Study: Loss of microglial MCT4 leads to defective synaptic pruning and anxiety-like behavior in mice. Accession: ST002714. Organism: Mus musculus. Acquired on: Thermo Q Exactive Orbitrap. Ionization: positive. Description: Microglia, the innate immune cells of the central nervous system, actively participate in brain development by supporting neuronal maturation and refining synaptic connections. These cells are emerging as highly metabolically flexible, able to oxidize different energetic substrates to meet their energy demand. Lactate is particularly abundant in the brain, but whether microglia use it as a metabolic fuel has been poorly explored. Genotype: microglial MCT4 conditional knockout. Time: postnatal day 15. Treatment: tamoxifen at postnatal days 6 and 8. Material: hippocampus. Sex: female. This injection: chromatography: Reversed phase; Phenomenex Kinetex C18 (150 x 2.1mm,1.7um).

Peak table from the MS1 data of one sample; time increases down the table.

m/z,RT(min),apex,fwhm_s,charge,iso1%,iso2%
148.097,3.57,1.6e3,7,-,-,-
89.506,3.57,1.5e3,5,-,-,-
130.098,3.59,2.7e3,13,-,-,-
757.054,3.59,1.6e3,6,-,-,-
69.045,3.59,3.1e5,5,-,-,-
74.097,3.59,6.0e4,9,-,-,-
84.045,3.59,5.3e4,17,1,7,-
110.020,3.59,2.7e4,15,-,-,-
144.989,3.59,1.7e4,5,-,-,-
84.057,3.59,1.2e4,4,-,-,-
90.065,3.59,5.3e3,2,-,-,-
88.112,3.59,4.8e3,12,-,-,-
426.822,3.59,4.5e3,7,-,-,-
919.547,3.59,4.0e3,4,-,-,-
773.082,3.59,3.8e3,19,-,-,-
822.092,3.59,2.5e3,6,2,60,-
90.176,3.59,2.5e3,11,-,-,-
87.398,3.59,2.4e3,8,-,-,-
388.306,3.59,2.4e3,6,-,-,-
100.076,3.59,2.2e3,14,-,-,-
171.094,3.59,2.1e3,12,-,-,-
169.134,3.59,1.8e3,4,-,-,-
831.070,3.59,1.7e3,5,-,-,-
148.994,3.59,1.6e3,10,-,-,-
790.572,3.59,1.6e3,6,-,-,-
150.932,3.59,1.4e3,3,-,-,-
788.523,3.60,6.2e3,23,-,-,-
105.046,3.60,5.7e3,10,-,-,-
798.542,3.61,3.9e4,3,1,47,16
144.989,3.61,1.5e4,3,-,-,-
274.873,3.61,1.4e4,3,-,-,-
820.526,3.61,1.4e4,3,-,-,-
848.558,3.61,9.7e3,3,1,63,-
770.511,3.61,8.1e3,3,-,-,-
290.847,3.61,7.4e3,3,-,-,-
359.241,3.61,7.1e3,4,-,-,-
375.215,3.61,6.4e3,7,-,-,-
550.629,3.61,5.6e3,11,-,-,-
144.991,3.61,5.4e3,7,-,-,-
494.810,3.61,5.3e3,4,-,-,-
81.393,3.61,4.3e3,5,-,-,-
354.319,3.61,3.9e3,4,-,-,-
785.085,3.61,3.7e3,11,-,-,-
132.048,3.61,3.6e3,10,-,-,-
882.502,3.61,3.3e3,9,-,-,-
410.849,3.61,3.3e3,10,-,-,-
342.861,3.61,3.0e3,10,-,-,-
442.796,3.61,3.0e3,5,-,-,-
358.835,3.61,2.9e3,6,-,-,-
312.326,3.61,2.6e3,2,-,-,-
198.128,3.61,2.6e3,9,-,-,-
81.505,3.61,2.3e3,4,-,-,-
234.170,3.61,2.3e3,11,-,-,-
81.617,3.61,2.2e3,9,-,-,-
779.577,3.61,2.0e3,6,-,-,-
215.126,3.61,1.9e3,6,-,-,-
611.186,3.61,1.8e3,16,-,-,-
666.604,3.61,1.8e3,4,-,-,-
643.589,3.61,1.7e3,10,-,-,-
401.342,3.62,8.6e3,3,-,-,-
242.926,3.62,7.6e3,4,-,-,-
190.912,3.62,5.1e3,12,-,-,-
821.589,3.62,3.7e3,12,1,41,-
276.872,3.62,2.8e3,5,-,-,-
84.731,3.62,2.4e3,7,-,-,-
768.046,3.62,2.2e3,7,-,-,-
83.058,3.63,9.8e3,6,-,-,-
191.961,3.63,1.8e3,10,-,-,-
117.110,3.64,3.2e3,12,-,-,-
118.123,3.65,5.4e3,5,-,-,-
368.353,3.65,3.0e3,2,-,-,-
85.076,3.65,2.1e3,4,-,-,-
105.003,3.65,1.7e3,10,-,-,-
84.044,3.66,5.5e4,8,-,-,-
74.097,3.66,5.4e4,6,-,-,-
790.623,3.66,2.8e3,14,-,-,-
91.980,3.66,2.8e3,4,-,-,-
142.123,3.66,1.5e3,6,-,-,-
204.175,3.66,1.5e3,5,-,-,-
140.082,3.67,3.2e4,3,-,-,-
179.093,3.67,2.0e4,2,-,-,-
155.154,3.67,3.8e3,7,-,-,-
148.087,3.67,3.5e3,4,-,-,-
167.093,3.67,2.2e3,4,-,-,-
810.092,3.67,2.1e3,15,-,-,-
149.108,3.67,1.8e3,7,-,-,-
220.019,3.67,1.6e3,6,-,-,-
90.091,3.67,1.6e3,5,-,-,-
87.062,3.68,6.1e3,5,-,-,-
702.214,3.68,5.9e3,3,1,64,-
81.393,3.68,5.2e3,5,-,-,-
90.065,3.68,5.1e3,4,-,-,-
87.173,3.68,1.5e3,8,-,-,-
85.040,3.69,8.1e3,4,-,-,-
99.055,3.69,7.9e3,3,-,-,-
100.063,3.69,7.5e3,4,-,-,-
84.064,3.70,6.3e4,3,-,-,-
104.107,3.70,5.6e4,4,-,-,-
84.058,3.70,9.5e3,5,-,-,-
103.006,3.70,4.4e3,12,-,-,-
92.508,3.70,2.9e3,17,-,-,-
111.522,3.70,2.2e3,6,-,-,-
89.729,3.70,1.7e3,10,-,-,-
338.342,3.71,4.0e4,3,1,27,-
103.955,3.71,4.0e4,3,-,-,-
771.514,3.71,2.7e3,5,-,-,-
824.555,3.71,2.6e3,4,-,-,-
797.529,3.71,1.9e3,6,-,-,-
845.528,3.71,2.1e3,5,-,-,-
243.288,3.71,2.1e3,7,-,-,-
551.633,3.71,1.6e3,3,-,-,-
344.280,3.73,2.0e4,7,1,22,-
410.849,3.73,2.1e3,4,-,-,-
149.931,3.74,4.2e3,15,-,-,-
89.617,3.74,2.8e3,4,-,-,-
89.393,3.74,2.7e3,2,-,-,-
81.505,3.74,2.7e3,2,-,-,-
780.045,3.74,2.4e3,6,-,-,-
494.810,3.74,2.1e3,4,-,-,-
774.600,3.74,1.7e3,6,-,-,-
764.599,3.74,1.6e3,7,-,-,-
784.075,3.75,6.3e3,3,-,-,-
745.054,3.75,3.0e3,5,-,-,-
794.062,3.76,1.5e4,2,-,-,-
752.560,3.76,1.4e4,7,-,-,-
772.078,3.76,1.4e4,18,-,-,-
744.554,3.76,1.3e4,2,-,-,-
795.575,3.76,1.3e4,12,-,-,-
770.565,3.76,8.8e3,2,-,-,-
734.569,3.77,1.8e5,2,-,-,-
707.542,3.77,3.9e4,1,-,-,-
80.948,3.78,5.0e5,1,-,-,-
194.118,3.78,4.6e5,1,-,-,-
732.554,3.78,4.1e5,5,1,54,-
810.600,3.78,3.5e5,4,1,50,-
218.920,3.78,2.9e5,1,-,-,-
808.584,3.78,2.1e5,3,-,-,-
832.584,3.78,1.7e5,2,-,-,-
806.570,3.78,1.7e5,2,-,-,-
786.601,3.78,1.5e5,2,-,-,-
242.925,3.78,1.2e5,1,-,-,-
805.556,3.78,1.1e5,2,-,-,-
755.540,3.78,9.6e4,2,-,-,-
480.308,3.78,9.2e4,1,-,-,-
756.551,3.78,8.3e4,2,-,-,-
522.356,3.78,6.2e4,1,-,-,-
834.600,3.78,6.0e4,2,-,-,-
74.060,3.78,5.5e5,2,-,-,-
104.107,3.78,4.6e5,1,-,-,-
81.045,3.78,4.0e5,10,-,-,-
250.972,3.78,3.8e5,3,-,-,-
758.570,3.78,2.4e5,2,1,40,-
88.076,3.78,2.3e5,1,-,-,-
108.081,3.78,2.0e5,1,-,-,-
95.060,3.78,2.0e5,11,-,-,-
118.086,3.78,2.0e5,1,-,-,-
97.076,3.78,2.0e5,1,-,-,-
116.082,3.78,1.3e5,1,-,-,-
86.097,3.79,4.8e5,2,-,-,-
176.144,3.79,4.4e5,3,-,-,-
219.033,3.79,4.4e5,2,-,-,-
358.875,3.79,3.8e5,2,-,-,-
179.025,3.79,3.3e5,3,-,-,-
165.114,3.79,2.4e5,2,-,-,-
96.972,3.79,2.3e5,2,-,-,-
860.509,3.79,1.2e5,1,-,-,-
311.946,3.79,4.6e5,2,-,-,-
70.493,3.79,3.6e5,4,-,-,-
145.979,3.79,3.3e5,2,-,-,-
325.923,3.79,3.0e5,2,-,-,-
476.846,3.79,1.8e5,2,-,-,-
473.849,3.79,1.3e5,2,-,-,-
505.749,3.80,4.5e5,2,-,-,-
99.959,3.80,4.0e5,3,-,-,-
461.872,3.80,3.8e5,2,-,-,-
117.028,3.80,2.7e5,4,-,-,-
164.991,3.80,1.5e5,3,-,-,-
100.513,3.80,1.5e5,3,-,-,-
169.006,3.80,5.6e5,4,-,-,-
114.558,3.80,5.6e5,3,-,-,-
190.957,3.80,5.4e5,2,-,-,-
415.261,3.80,5.3e5,2,-,-,-
114.964,3.80,5.2e5,4,-,-,-
95.044,3.80,5.2e5,2,-,-,-
99.512,3.80,5.0e5,3,-,-,-
420.763,3.80,5.0e5,3,-,-,-
185.007,3.80,4.8e5,4,-,-,-
200.013,3.80,4.8e5,6,-,-,-
310.162,3.80,4.5e5,3,-,-,-
405.824,3.80,4.4e5,2,-,-,-
230.890,3.80,4.4e5,3,-,-,-
298.274,3.80,4.4e5,1,-,-,-
183.982,3.80,4.4e5,3,-,-,-
300.920,3.80,4.3e5,3,-,-,-
134.530,3.80,4.3e5,2,-,-,-
474.846,3.80,4.2e5,2,-,-,-
126.956,3.80,4.2e5,3,-,-,-
94.546,3.80,4.2e5,4,-,-,-
197.001,3.80,4.1e5,4,-,-,-
472.735,3.80,4.1e5,3,-,-,-
